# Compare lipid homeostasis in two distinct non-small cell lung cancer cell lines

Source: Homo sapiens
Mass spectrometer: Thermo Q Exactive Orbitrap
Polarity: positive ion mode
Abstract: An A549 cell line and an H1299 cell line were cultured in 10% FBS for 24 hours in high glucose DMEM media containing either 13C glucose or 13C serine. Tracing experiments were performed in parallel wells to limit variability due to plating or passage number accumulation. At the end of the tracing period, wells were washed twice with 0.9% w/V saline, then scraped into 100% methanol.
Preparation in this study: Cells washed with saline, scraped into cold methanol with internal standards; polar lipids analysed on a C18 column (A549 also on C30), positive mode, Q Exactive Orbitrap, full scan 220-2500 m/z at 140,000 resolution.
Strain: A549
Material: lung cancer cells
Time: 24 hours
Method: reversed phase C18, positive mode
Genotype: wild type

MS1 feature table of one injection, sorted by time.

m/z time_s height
781.5898 667 4.0e5
875.5645 667 3.7e5
791.6254 667 3.6e5
799.5610 667 3.1e5
785.6031 667 2.9e5
784.6006 667 2.7e5
900.7907 667 2.6e5
516.2077 667 2.6e5
653.5492 667 3.2e6
658.5664 667 2.9e6
778.5368 667 1.9e6
655.5560 667 1.3e6
772.5605 667 1.2e6
716.5204 667 7.0e5
828.5535 667 6.5e5
665.5943 667 5.1e5
960.5533 667 3.9e5
800.5189 667 3.9e5
930.6089 667 3.5e5
670.6019 667 3.5e5
899.5539 667 3.3e5
784.5092 668 3.4e6
695.5318 668 3.4e6
700.5488 668 2.0e6
698.5420 668 1.7e6
699.5455 668 1.6e6
714.5055 668 1.4e6
787.5201 668 1.3e6
705.5647 668 1.2e6
704.5611 668 9.8e5
717.5165 668 6.9e5
803.5269 668 4.7e5
517.4456 669 2.2e6
806.4920 669 7.9e5
528.4976 669 3.5e5
720.5257 669 3.1e5
722.5293 669 2.9e5
776.5164 670 1.3e6
809.5028 670 3.6e5
589.3735 670 2.8e5
758.5492 671 2.4e6
447.3459 671 2.2e6
763.5627 671 1.8e6
761.5524 671 1.7e6
765.5701 671 1.6e6
764.5664 671 1.5e6
469.3280 671 1.2e6
779.5280 671 1.1e6
858.5238 671 9.0e5
691.4997 671 6.5e5
647.6425 671 6.2e5
848.5808 671 4.9e5
850.5875 671 4.3e5
662.5104 671 3.4e5
903.7409 671 3.4e5
852.5962 671 2.7e5
810.5252 672 2.8e6
553.3888 672 1.7e6
724.7032 672 1.3e6
838.5434 672 1.2e6
644.5597 672 8.8e5
861.5347 672 8.2e5
769.5842 672 7.0e5
721.5233 672 2.7e5
902.5689 672 2.5e5
745.5872 673 3.5e6
743.6755 673 1.4e6
627.2862 673 1.4e6
758.7116 673 1.2e6
535.3655 673 1.1e6
660.6129 673 7.8e5
620.5593 673 7.8e5
632.2422 673 5.4e5
760.1989 673 4.4e5
844.5647 673 4.3e5
761.2007 673 4.1e5
798.5778 673 4.0e5
755.6185 673 3.8e5
833.5121 673 3.5e5
673.5583 673 3.2e5
674.5598 673 2.9e5
834.5244 673 3.5e6
664.5268 673 1.9e6
667.5371 673 1.4e6
688.4903 673 1.0e6
818.5626 673 9.5e5
822.5751 673 9.0e5
493.4279 673 8.1e5
856.5064 673 7.9e5
749.6010 673 7.8e5
859.5246 673 7.1e5
715.5045 673 7.0e5
845.5645 673 5.3e5
799.5811 673 5.0e5
851.5913 673 4.9e5
712.4913 673 4.5e5
710.4727 673 3.5e5
384.3252 673 3.5e5
843.5596 673 3.5e5
693.5735 673 3.4e5
575.3584 673 3.2e5
679.5770 673 3.1e5
853.5984 673 2.7e5
573.4909 673 2.5e5
651.3428 674 3.2e6
497.3807 674 2.7e6
499.4349 674 2.1e6
518.4483 674 8.9e5
682.4802 674 6.3e5
531.4613 674 5.9e5
511.3964 674 5.3e5
803.5935 674 5.1e5
750.5576 674 4.1e5
835.7570 674 3.5e5
843.6818 674 3.5e5
303.2163 674 3.1e5
849.7724 674 3.0e5
329.1931 674 3.0e5
828.5946 674 2.9e5
670.5457 674 2.3e5
675.5631 674 2.2e5
829.5444 675 1.0e6
656.2981 675 6.5e5
832.5073 675 5.6e5
753.6140 675 5.4e5
815.7084 675 4.5e5
829.5975 675 4.1e5
863.5417 675 4.1e5
592.6102 675 3.0e5
261.0873 675 2.8e5
935.5593 676 2.3e6
666.5948 676 1.2e6
664.5859 676 1.0e6
641.5501 676 9.2e5
826.5342 676 8.2e5
930.6101 676 8.0e5
368.3878 676 6.8e5
751.6070 676 5.5e5
818.6013 676 5.4e5
960.5534 676 5.2e5
797.5733 676 4.4e5
945.5904 676 3.9e5
671.2804 676 3.8e5
383.3299 676 3.6e5
682.3174 676 3.4e5
678.3045 676 3.3e5
926.5690 676 3.3e5
812.7597 676 3.0e5
873.7728 676 2.6e5
804.5526 677 3.5e6
827.7086 677 2.8e6
657.2337 677 2.7e6
938.5699 677 2.4e6
457.3879 677 1.8e6
830.5489 677 9.9e5
554.5132 677 9.9e5
476.4012 677 9.1e5
658.2377 677 7.2e5
933.6145 677 6.7e5
680.3108 677 6.0e5
864.7750 677 5.8e5
1265.8451 677 5.2e5
946.5948 677 5.1e5
670.6041 677 4.9e5
674.2905 677 4.7e5
752.5571 677 4.5e5
984.8772 677 4.3e5
672.2847 677 4.2e5
984.0218 677 4.1e5
663.2534 677 4.1e5
823.6194 677 4.0e5
825.7638 677 3.9e5
950.6101 677 3.8e5
474.4148 677 3.6e5
743.5297 678 2.0e6
691.5734 678 1.8e6
521.3801 678 9.9e5
355.2832 678 9.7e5
564.4280 678 8.3e5
749.5494 678 5.4e5
942.5836 678 4.4e5
616.5636 678 4.4e5
360.1491 678 3.4e5
292.1020 678 2.7e5
740.5190 679 2.4e6
918.5869 679 1.4e6
925.6091 679 8.2e5
613.5534 679 5.2e5
225.0602 679 4.3e5
327.2520 679 3.3e5
822.5215 679 3.1e5
638.5791 679 3.5e6
915.5746 679 3.0e6
648.6118 679 1.4e6
923.6007 679 1.2e6
926.6118 679 1.1e6
636.4957 679 1.0e6
624.6116 679 9.5e5
815.5893 679 7.0e5
699.6018 679 4.6e5
